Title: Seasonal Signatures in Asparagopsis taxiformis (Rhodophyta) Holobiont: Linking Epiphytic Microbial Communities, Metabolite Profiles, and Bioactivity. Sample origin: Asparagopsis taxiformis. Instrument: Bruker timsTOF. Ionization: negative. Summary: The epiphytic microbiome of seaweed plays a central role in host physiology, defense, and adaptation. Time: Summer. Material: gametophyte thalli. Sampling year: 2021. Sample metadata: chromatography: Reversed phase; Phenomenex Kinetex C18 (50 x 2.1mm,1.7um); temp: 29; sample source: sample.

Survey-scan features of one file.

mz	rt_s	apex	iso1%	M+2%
123.969	702	6.2e3	-	-
268.929	702	3.1e3	-	-
387.000	702	2.7e3	-	-
301.874	702	2.2e3	-	-
553.192	702	2.1e3	-	-
262.910	702	1.9e3	-	-
526.774	702	1.8e3	-	-
473.219	702	1.8e3	-	-
150.887	702	1.1e3	-	-
160.934	703	4.0e3	-	-
180.927	703	3.5e3	-	-
406.840	703	2.6e3	-	-
323.876	703	1.8e3	-	-
302.871	705	3.2e3	-	-
303.036	705	3.0e3	-	-
524.778	705	2.9e3	-	-
404.845	705	2.6e3	-	-
179.945	705	2.3e3	-	-
182.937	705	2.1e3	-	-
471.224	705	2.0e3	-	-
460.820	705	1.8e3	-	-
444.806	705	1.7e3	-	-
522.783	705	1.7e3	-	-
264.906	705	1.2e3	-	-
154.919	705	1.2e3	-	-
584.745	705	1.1e3	-	-
323.042	706	1.5e3	-	-
181.940	706	1.4e3	-	-
158.939	707	5.7e3	-	-
299.878	707	2.8e3	-	-
258.918	707	2.2e3	-	-
152.884	707	1.5e3	-	-
241.907	708	1.8e3	-	-
438.818	708	1.5e3	-	-
239.911	709	4.6e3	-	-
525.210	709	2.7e3	-	-
158.926	709	1.3e3	-	-
378.852	710	7.1e3	22	58
256.923	710	3.1e3	-	-
292.900	710	1.6e3	-	-
